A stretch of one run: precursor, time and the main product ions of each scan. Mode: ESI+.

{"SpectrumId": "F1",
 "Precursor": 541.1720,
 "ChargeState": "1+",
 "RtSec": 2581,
 "peak_list": [[144.0446,48],[175.1119,1000],[176.1152,57],[184.1123,190],[212.1072,165],[272.2008,41]]}

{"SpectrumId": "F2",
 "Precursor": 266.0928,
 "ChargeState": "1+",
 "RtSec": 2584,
 "peak_list": [[145.0650,50],[173.0600,44],[223.1120,50],[225.0660,57],[247.1332,92],[249.0661,1000],[250.0695,82],[266.0927,419]]}

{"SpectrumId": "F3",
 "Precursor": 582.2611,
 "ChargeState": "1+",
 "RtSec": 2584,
 "peak_list": [[69.0707,257],[130.0652,137],[158.0602,133],[170.0600,200],[208.0759,235],[268.0605,141],[327.1125,300],[339.1126,215],[355.1073,729],[367.1076,640],[368.1107,176],[382.0947,493],[383.1024,1000],[384.1079,144],[395.1030,467],[395.1762,184],[405.1596,140],[419.1395,147],[423.1702,231],[433.1555,233],[436.1432,170],[437.1503,356],[449.1495,256],[451.1659,831],[452.1679,166],[454.1514,148],[455.1607,162],[505.2131,160]]}

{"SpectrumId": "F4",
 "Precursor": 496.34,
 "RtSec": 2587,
 "peak_list": [[60.0453,118],[86.0971,90],[104.1075,715],[184.0736,1000],[212.1648,110],[310.3109,99],[328.3210,119],[478.3302,47]]}

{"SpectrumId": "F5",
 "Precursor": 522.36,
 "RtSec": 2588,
 "peak_list": [[69.0707,129],[132.0446,81],[158.0602,89],[184.0736,1000],[198.0915,82],[200.1072,298],[256.0606,44],[287.1180,63],[304.0969,48],[322.1073,113],[341.0919,317],[358.0948,46],[369.0869,57],[371.1024,92],[386.0898,106],[387.0978,247],[391.1445,75],[395.1030,42],[397.1190,44],[399.0981,179],[408.1476,42],[409.1552,240],[419.1397,54],[427.1668,41],[436.1425,85],[437.1505,188],[439.1658,46],[449.1504,45]]}

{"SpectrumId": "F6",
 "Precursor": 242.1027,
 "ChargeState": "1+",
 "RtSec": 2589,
 "peak_list": [[200.2010,1000],[201.2044,203],[210.0762,237],[225.0660,46]]}

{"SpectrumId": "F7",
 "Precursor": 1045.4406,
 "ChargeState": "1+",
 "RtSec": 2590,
 "peak_list": [[132.0446,81],[158.0602,87],[184.0735,1000],[198.0916,130],[200.1072,369],[322.1072,222],[339.0858,85],[341.0921,266],[371.1024,173],[386.0900,123],[387.0974,576],[391.1439,86],[395.1042,113],[397.1185,78],[399.0983,304],[408.1481,76],[409.1552,416],[419.1393,142],[421.1554,119],[436.1426,187],[437.1503,618],[439.1657,156],[449.1511,143],[454.1526,83],[455.1608,243],[463.1660,82],[467.1618,78],[505.2144,115]]}

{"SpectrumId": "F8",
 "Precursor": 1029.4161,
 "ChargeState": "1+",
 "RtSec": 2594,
 "peak_list": [[120.0809,367],[158.0602,213],[184.0733,551],[200.1069,684],[304.0970,204],[322.1074,302],[327.1133,219],[339.0859,384],[341.0918,582],[355.1069,415],[371.1024,1000],[383.1016,569],[386.0900,257],[387.0969,953],[395.1027,209],[397.1176,234],[399.0971,546],[407.1479,356],[409.1548,601],[436.1424,396],[437.1494,828],[438.1566,558],[439.1658,568],[449.1511,239],[451.1373,264],[451.1672,237],[455.1614,378],[507.2285,274]]}

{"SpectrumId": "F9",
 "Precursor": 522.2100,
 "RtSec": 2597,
 "peak_list": [[69.0706,424],[104.1075,187],[132.0446,268],[158.0602,246],[184.0735,1000],[198.0915,298],[200.1071,993],[256.0606,162],[287.1179,196],[304.0969,189],[322.1074,416],[341.0919,994],[343.1076,144],[358.0944,146],[369.0870,192],[371.1026,323],[386.0898,362],[387.0976,752],[391.1443,183],[395.1031,164],[399.0979,574],[409.1551,816],[419.1396,159],[427.1662,150],[436.1424,253],[437.1504,542],[439.1658,159],[455.1607,148]]}

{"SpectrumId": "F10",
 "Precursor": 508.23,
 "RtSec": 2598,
 "peak_list": [[69.0707,435],[120.0811,1000],[147.0442,179],[163.0391,195],[175.0392,70],[175.1120,119],[177.0548,78],[189.0184,183],[224.0708,452],[259.0968,139],[327.0864,69],[327.1127,122],[337.0703,118],[338.0740,65],[339.0862,324],[340.0897,155],[351.0865,89],[355.1076,155],[356.1105,69],[371.1026,441],[372.1060,183],[383.1027,271],[384.1064,118],[395.1494,94],[407.1494,191],[408.1528,123],[438.1581,95],[439.1641,101]]}

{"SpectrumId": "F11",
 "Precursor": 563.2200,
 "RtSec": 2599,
 "peak_list": [[83.0498,518],[184.0737,94],[434.1270,191],[435.1345,129],[448.1425,78],[488.1739,97],[503.1972,1000],[504.2008,199]]}

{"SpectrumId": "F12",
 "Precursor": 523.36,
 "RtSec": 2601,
 "peak_list": [[69.0707,492],[104.1075,336],[132.0446,336],[144.0446,310],[158.0602,282],[184.0735,596],[198.0915,302],[200.1072,994],[256.0606,183],[287.1180,217],[304.0971,195],[322.1074,440],[341.0919,1000],[342.0959,189],[358.0947,180],[369.0870,183],[371.1027,349],[386.0898,373],[387.0975,841],[391.1440,185],[399.0979,523],[409.1552,786],[410.1583,173],[419.1397,152],[436.1425,234],[437.1501,563],[439.1661,169],[455.1603,189]]}

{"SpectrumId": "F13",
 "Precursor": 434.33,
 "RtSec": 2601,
 "peak_list": [[69.0707,183],[134.0602,121],[147.0442,149],[148.0474,41],[152.0707,1000],[153.0741,53],[309.0758,563],[310.0792,530],[311.0814,63],[321.0755,106],[322.0791,105],[365.1384,66],[366.1416,93],[377.1383,111],[378.1417,196]]}

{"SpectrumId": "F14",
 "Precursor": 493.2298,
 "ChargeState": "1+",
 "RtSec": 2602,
 "peak_list": [[69.0707,65],[97.0654,64],[99.0446,42],[116.0532,50],[184.1123,55],[198.1279,164],[200.0707,109],[211.0504,65],[212.1072,51],[224.1068,50],[240.1383,96],[243.0765,82],[255.0764,60],[267.1492,70],[268.1334,136],[279.1132,162],[280.1203,86],[283.1443,68],[284.1284,207],[284.1513,67],[285.0868,41],[297.1600,56],[311.1390,1000],[312.1423,97],[353.1494,183]]}

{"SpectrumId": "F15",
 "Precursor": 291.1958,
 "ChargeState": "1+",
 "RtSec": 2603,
 "peak_list": [[249.0660,64],[249.1850,1000],[250.1883,108],[291.1955,311]]}

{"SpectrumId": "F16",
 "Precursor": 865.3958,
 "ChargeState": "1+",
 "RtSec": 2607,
 "peak_list": [[69.0707,108],[147.0442,65],[309.0758,1000],[310.0793,88],[321.0754,147],[365.1383,502],[366.1411,44],[377.1384,927],[378.1418,78],[433.2018,72]]}

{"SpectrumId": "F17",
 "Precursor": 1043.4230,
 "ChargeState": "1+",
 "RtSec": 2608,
 "peak_list": [[86.0971,86],[104.1075,702],[184.0735,1000],[184.1121,55],[194.0602,41],[250.0865,41],[367.1074,77],[395.1024,43],[407.1392,103],[419.1400,49],[423.1343,105],[424.1395,47],[434.1278,62],[435.1347,207],[436.1389,56],[437.1501,48],[445.1558,40],[452.1370,108],[453.1438,119],[463.1659,54],[465.1457,44],[503.1972,55],[504.3452,79],[521.2076,63],[522.3566,122]]}

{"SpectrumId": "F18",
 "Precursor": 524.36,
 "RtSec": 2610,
 "peak_list": [[69.0707,134],[86.0971,104],[104.1075,684],[105.1108,175],[132.0446,55],[144.0446,521],[145.0478,127],[158.0602,53],[184.0736,1000],[185.0770,277],[186.0777,63],[198.0916,52],[200.1072,151],[201.1106,56],[212.1072,149],[213.1105,69],[322.1076,48],[341.0919,141],[342.0954,88],[386.0895,52],[387.0968,123],[388.1005,80],[399.0978,66],[400.1011,58],[409.1548,102],[410.1589,83],[437.1487,82],[438.1541,63]]}

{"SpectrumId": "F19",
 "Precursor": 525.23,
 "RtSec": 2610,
 "peak_list": [[69.0707,240],[86.0971,122],[104.1076,792],[105.1109,251],[132.0447,78],[144.0447,840],[145.0479,367],[184.0737,1000],[184.1125,71],[185.0771,402],[186.0780,258],[200.1074,200],[201.1107,139],[212.1074,218],[213.1107,184],[323.1113,80],[341.0923,139],[342.0956,266],[343.0968,69],[372.1064,97],[387.0958,149],[388.1016,212],[399.0974,71],[400.1013,147],[409.1551,80],[410.1588,218],[437.1490,98],[438.1540,151]]}

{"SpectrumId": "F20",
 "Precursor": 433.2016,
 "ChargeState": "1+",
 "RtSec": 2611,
 "peak_list": [[69.0707,231],[70.0740,68],[147.0442,179],[148.0475,102],[152.0708,85],[309.0761,455],[310.0793,1000],[311.0819,249],[321.0757,74],[322.0792,192],[323.0812,45],[365.1385,42],[366.1418,163],[367.1446,43],[377.1385,54],[378.1420,313],[379.1447,105]]}

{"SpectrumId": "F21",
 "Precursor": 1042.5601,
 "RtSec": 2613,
 "peak_list": [[86.0971,71],[104.1075,632],[184.0736,1000],[184.1124,44],[194.0603,55],[210.0551,43],[250.0865,57],[367.1075,87],[395.1024,46],[407.1395,119],[408.1428,52],[419.1398,60],[423.1346,108],[424.1394,74],[425.1494,58],[434.1272,63],[435.1345,239],[436.1382,111],[452.1376,125],[453.1438,161],[454.1485,60],[463.1665,51],[465.1454,54],[503.1986,43],[504.3458,92],[521.2086,70],[522.2105,45],[522.3563,115]]}

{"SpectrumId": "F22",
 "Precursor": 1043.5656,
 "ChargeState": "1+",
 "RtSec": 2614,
 "peak_list": [[86.0971,74],[104.1075,697],[184.0736,1000],[185.0770,57],[367.1065,57],[407.1393,86],[423.1351,72],[424.1393,41],[435.1347,138],[436.1383,67],[452.1376,93],[453.1442,109],[504.3456,78],[521.2084,52],[522.3558,91]]}

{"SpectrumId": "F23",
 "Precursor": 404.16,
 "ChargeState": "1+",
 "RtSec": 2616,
 "peak_list": [[95.0861,41],[97.0654,53],[120.0447,1000],[121.0481,50],[198.1280,450],[239.1180,169],[256.1333,41],[285.1361,83]]}

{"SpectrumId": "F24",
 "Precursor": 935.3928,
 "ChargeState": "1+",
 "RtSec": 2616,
 "peak_list": [[180.0810,84],[182.0966,288],[184.1124,86],[194.0966,161],[196.1122,144],[208.0759,1000],[222.0911,177],[224.1070,214],[234.0913,517],[250.0858,183],[252.1016,46],[262.0867,87],[292.0970,95],[401.1288,77],[405.1238,51],[407.1378,122],[419.1404,100],[430.1325,42],[435.1350,117],[442.1672,46],[447.1333,191],[448.1418,207],[457.1919,87],[459.1712,86],[467.1757,112],[485.1854,154],[503.1966,531],[504.2025,89]]}

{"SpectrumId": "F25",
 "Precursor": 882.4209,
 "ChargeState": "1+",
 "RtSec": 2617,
 "peak_list": [[69.0707,47],[309.0759,715],[310.0789,58],[321.0755,108],[365.1383,617],[366.1420,75],[377.1384,1000],[378.1416,96],[433.2017,210]]}

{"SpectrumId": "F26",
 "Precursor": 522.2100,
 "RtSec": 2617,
 "peak_list": [[69.0707,83],[86.0971,104],[104.1075,686],[184.0736,1000],[194.0603,55],[210.0552,65],[250.0865,79],[339.1128,42],[367.1072,68],[407.1393,93],[408.1432,52],[423.1346,106],[424.1390,64],[434.1272,40],[435.1342,118],[436.1383,66]]}

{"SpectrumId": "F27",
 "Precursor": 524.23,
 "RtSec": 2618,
 "peak_list": [[69.0707,51],[86.0971,115],[104.1075,718],[105.1108,181],[144.0446,239],[184.0736,1000],[185.0770,257],[186.0778,43],[200.1073,41],[212.1072,74],[341.0922,41],[387.0974,41],[505.3492,43]]}

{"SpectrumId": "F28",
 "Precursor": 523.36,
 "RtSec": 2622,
 "peak_list": [[86.0971,110],[104.1075,702],[105.1108,54],[144.0446,76],[184.0736,1000],[185.0770,85]]}

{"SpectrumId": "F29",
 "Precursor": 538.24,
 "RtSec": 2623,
 "peak_list": [[69.0707,78],[102.0555,383],[103.0588,87],[170.0602,48],[182.0967,46],[184.1123,1000],[185.1156,219],[194.0603,53],[210.0550,46],[250.0864,55],[341.0924,67],[367.1075,72],[407.1396,72],[409.1553,48],[423.1348,85],[435.1347,107],[452.1375,55],[453.1443,54]]}

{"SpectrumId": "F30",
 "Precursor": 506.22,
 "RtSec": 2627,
 "peak_list": [[69.0706,300],[170.0602,62],[182.0966,81],[184.1123,56],[208.0759,118],[209.0792,57],[234.0913,73],[327.1125,249],[339.1130,52],[343.1075,94],[355.1073,329],[367.1076,53],[369.0868,71],[370.0947,91],[371.1024,1000],[382.0942,123],[383.1026,533],[395.1030,50],[395.1756,66],[419.1398,82],[420.1454,76],[421.1550,101],[436.1421,64],[437.1495,95],[438.1579,267],[439.1658,165],[451.1660,94],[465.1819,101]]}

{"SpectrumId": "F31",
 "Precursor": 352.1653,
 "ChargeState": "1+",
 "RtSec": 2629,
 "peak_list": [[69.0707,28],[74.0972,34],[123.0808,34],[268.1086,29],[284.1036,69],[296.1033,615],[297.1069,61],[337.1425,32],[352.1653,1000]]}

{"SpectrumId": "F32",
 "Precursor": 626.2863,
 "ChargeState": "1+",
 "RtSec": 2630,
 "peak_list": [[69.0707,154],[182.0967,135],[339.1113,156],[351.1124,137],[355.1066,202],[366.0997,506],[367.1071,789],[368.1118,136],[379.1075,729],[381.1230,175],[408.1107,490],[409.1181,250],[417.1608,291],[421.1195,171],[422.1636,201],[423.1704,378],[424.1060,1000],[425.1117,336],[435.1710,664],[436.1755,129],[437.1137,517],[442.1162,242],[443.1234,278],[455.1249,336],[493.1749,193],[498.1794,193],[499.1866,208],[511.1875,191]]}

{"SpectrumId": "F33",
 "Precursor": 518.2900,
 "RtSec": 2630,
 "peak_list": [[83.0498,64],[102.0554,366],[182.0966,51],[208.0758,49],[378.1236,40],[404.1398,47],[407.1269,215],[408.1331,115],[416.1395,47],[421.1421,119],[422.1494,56],[432.1346,83],[434.1504,162],[449.1378,215],[450.1454,1000],[451.1487,174],[462.1456,221],[463.1486,44],[475.1899,67],[500.1974,132]]}

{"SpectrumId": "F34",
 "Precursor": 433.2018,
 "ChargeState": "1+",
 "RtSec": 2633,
 "peak_list": [[69.0707,154],[147.0442,167],[309.0758,1000],[310.0792,124],[321.0756,169],[365.1382,134],[377.1383,254],[378.1418,45]]}

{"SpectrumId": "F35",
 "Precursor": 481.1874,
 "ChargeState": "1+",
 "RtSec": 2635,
 "peak_list": [[69.0707,119],[105.0340,80],[119.0496,72],[175.1121,229],[184.1124,229],[187.0757,106],[197.0600,79],[212.1073,257],[215.0706,1000],[216.0741,99],[233.0812,66],[240.1023,81],[243.0656,587],[255.0657,169],[261.0761,204],[333.1121,84],[333.1847,85],[335.0549,83],[337.0707,80],[361.1798,205],[365.1024,92],[377.1025,138],[379.1905,169],[389.1026,95],[393.1336,88],[394.1058,63],[445.1660,75],[463.1760,98]]}

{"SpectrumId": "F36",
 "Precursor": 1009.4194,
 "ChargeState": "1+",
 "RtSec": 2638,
 "peak_list": [[130.0653,152],[182.0967,235],[208.0760,691],[222.0914,167],[234.0914,429],[341.0916,148],[349.1334,147],[365.1289,203],[373.1343,173],[377.1285,172],[379.1089,172],[381.0873,425],[391.1446,439],[393.1239,698],[393.1576,154],[394.1299,194],[401.1288,143],[403.1447,172],[409.1561,222],[419.1397,986],[420.1441,148],[421.1559,225],[431.1403,248],[436.1427,707],[437.1500,1000],[449.1510,504],[463.1649,155],[505.2128,806]]}

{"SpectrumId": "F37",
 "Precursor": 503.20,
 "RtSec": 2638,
 "peak_list": [[180.0813,70],[182.0969,328],[184.1124,108],[194.0968,198],[196.1126,204],[206.0968,97],[208.0761,1000],[209.0793,80],[222.0918,348],[224.1074,311],[234.0918,702],[250.0866,218],[262.0870,81],[391.1447,77],[393.0876,144],[405.1239,80],[406.1316,122],[407.1396,137],[419.1396,70],[430.1317,79],[431.1397,84],[435.1345,120],[447.1353,151],[448.1419,129],[449.1481,109],[485.1873,88],[488.1739,88],[503.1975,193]]}

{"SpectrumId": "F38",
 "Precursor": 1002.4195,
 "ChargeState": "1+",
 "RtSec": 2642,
 "peak_list": [[175.1118,107],[184.0735,41],[208.0761,98],[215.0705,265],[243.0655,204],[255.0655,135],[261.0760,121],[361.1066,44],[361.1797,111],[377.1024,217],[379.1908,105],[389.1022,79],[389.1737,59],[393.1299,134],[407.1124,54],[419.1400,139],[421.1631,75],[436.1414,119],[437.1502,203],[445.1654,312],[446.1684,42],[449.1514,108],[463.1759,1000],[464.1798,116],[505.2150,173]]}

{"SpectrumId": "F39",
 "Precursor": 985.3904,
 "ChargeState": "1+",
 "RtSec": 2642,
 "peak_list": [[69.0707,225],[182.0967,156],[208.0758,679],[215.0705,192],[234.0914,278],[243.0653,136],[322.1073,113],[349.1329,113],[377.1292,109],[379.1084,147],[381.0879,409],[391.1443,350],[393.1237,597],[401.1295,179],[409.1556,227],[419.1397,908],[420.1447,121],[421.1553,260],[431.1402,134],[436.1428,657],[437.1500,1000],[438.1544,121],[445.1645,168],[449.1511,528],[450.1557,171],[463.1684,239],[487.2033,162],[505.2127,770]]}

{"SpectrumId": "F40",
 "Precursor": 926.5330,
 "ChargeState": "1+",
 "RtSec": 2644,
 "peak_list": [[69.0706,166],[182.0965,75],[208.0758,376],[234.0916,164],[365.1283,72],[369.2795,76],[377.1288,73],[379.1082,98],[381.0869,144],[391.1436,175],[393.1235,385],[394.1302,78],[401.1277,109],[403.1449,119],[409.1550,177],[419.1395,492],[420.1425,92],[421.1551,163],[431.1401,171],[436.1427,522],[437.1501,908],[438.1525,102],[449.1503,379],[450.1544,105],[463.1669,156],[487.2023,111],[505.2130,1000],[506.2162,139]]}

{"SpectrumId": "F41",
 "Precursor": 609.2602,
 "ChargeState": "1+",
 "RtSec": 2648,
 "peak_list": [[69.0706,228],[184.1124,162],[339.1124,310],[349.0974,167],[351.1128,189],[355.1079,369],[366.0994,778],[367.1070,936],[368.1108,219],[379.1076,713],[380.1121,163],[381.1227,191],[393.0881,161],[408.1112,486],[409.1177,246],[417.1601,202],[421.1176,168],[422.1628,319],[423.1700,403],[424.1059,1000],[425.1114,381],[435.1713,484],[437.1145,363],[442.1163,305],[443.1241,265],[455.1247,239],[498.1783,198],[499.1837,153]]}

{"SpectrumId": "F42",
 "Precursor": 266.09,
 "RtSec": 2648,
 "peak_list": [[98.9847,246],[225.0663,50],[249.0661,1000],[250.0696,65],[266.0927,417]]}

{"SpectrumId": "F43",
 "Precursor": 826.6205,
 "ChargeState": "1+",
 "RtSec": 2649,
 "peak_list": [[81.0705,69],[135.1171,48],[137.1326,46],[149.1326,42],[175.1118,44],[287.2007,44],[309.2215,42],[313.2162,48],[323.2732,312],[341.2835,150],[351.2679,671],[352.2709,69],[369.2787,1000],[370.2819,105]]}

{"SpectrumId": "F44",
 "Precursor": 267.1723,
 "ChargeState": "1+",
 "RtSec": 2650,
 "peak_list": [[98.9847,1000],[249.0661,210],[250.0695,151]]}

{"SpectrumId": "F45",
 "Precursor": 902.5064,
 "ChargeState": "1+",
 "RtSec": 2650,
 "peak_list": [[175.1119,104],[215.0703,172],[243.0654,147],[255.0649,75],[261.0761,84],[361.1793,63],[377.1014,125],[379.1888,66],[389.1026,54],[393.1345,57],[407.1132,40],[445.1656,261],[463.1758,1000],[464.1797,92]]}

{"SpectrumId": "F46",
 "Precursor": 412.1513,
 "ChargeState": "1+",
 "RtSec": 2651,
 "peak_list": [[81.0706,47],[223.0504,47],[249.0662,55],[279.1129,1000],[280.1165,83],[324.2767,72],[352.2712,190],[370.2821,166]]}

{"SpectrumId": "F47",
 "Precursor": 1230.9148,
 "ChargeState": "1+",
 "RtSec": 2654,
 "peak_list": [[323.2732,205],[341.2836,99],[351.2678,415],[352.2714,61],[369.2780,1000],[370.2818,138]]}

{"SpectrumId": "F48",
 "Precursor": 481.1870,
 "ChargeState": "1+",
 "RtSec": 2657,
 "peak_list": [[69.0706,95],[119.0495,62],[147.0441,56],[175.1119,205],[187.0755,75],[197.0600,72],[215.0704,1000],[216.0740,55],[227.0703,52],[233.0809,53],[243.0653,576],[255.0653,177],[261.0759,201],[333.1119,70],[333.1844,87],[335.0544,84],[337.0698,68],[361.1070,54],[361.1796,181],[365.1017,94],[377.1017,126],[379.1902,151],[389.1023,86],[389.1751,45],[393.1335,93],[421.1653,73],[445.1652,74],[463.1757,97]]}

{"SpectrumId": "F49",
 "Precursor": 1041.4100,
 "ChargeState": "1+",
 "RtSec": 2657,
 "peak_list": [[182.0967,158],[184.1122,144],[194.0603,229],[208.0760,152],[210.0554,182],[250.0863,208],[367.1076,363],[379.1080,182],[391.1440,207],[393.1234,185],[395.1030,193],[407.1399,491],[409.1567,157],[419.1398,370],[423.1345,478],[425.1503,230],[434.1272,412],[435.1348,1000],[436.1388,154],[437.1507,187],[445.1563,224],[447.1347,155],[452.1376,598],[453.1451,612],[463.1664,250],[465.1454,311],[503.1979,164],[521.2082,345]]}

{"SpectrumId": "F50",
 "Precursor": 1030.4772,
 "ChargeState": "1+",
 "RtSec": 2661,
 "peak_list": [[327.1122,116],[343.1064,64],[355.1072,364],[356.1116,62],[367.1078,81],[370.0937,63],[371.1024,1000],[372.1060,172],[382.0945,136],[383.1025,816],[384.1060,122],[395.1034,129],[395.1749,56],[396.1074,50],[397.1192,56],[420.1471,76],[421.1554,159],[423.1709,107],[433.1554,92],[437.1494,68],[438.1582,412],[439.1657,571],[440.1690,112],[451.1663,310],[452.1699,64],[465.1813,100],[507.2287,442],[508.2318,81]]}

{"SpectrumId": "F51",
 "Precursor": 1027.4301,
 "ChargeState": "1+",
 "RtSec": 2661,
 "peak_list": [[182.0967,116],[208.0758,158],[327.1126,144],[355.1075,428],[367.1077,236],[371.1025,1000],[382.0958,165],[383.1030,792],[391.1441,114],[393.1238,161],[395.1037,135],[407.1392,178],[419.1402,293],[421.1566,179],[423.1344,181],[434.1266,154],[435.1351,290],[436.1412,213],[437.1500,354],[438.1581,422],[439.1661,488],[449.1492,100],[451.1665,219],[452.1379,155],[453.1444,192],[465.1819,111],[505.2134,193],[507.2292,348]]}

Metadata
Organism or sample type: Aspergillus terreus
Mass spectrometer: Q Exactive
Project: FAC-MS A terreus
MassIVE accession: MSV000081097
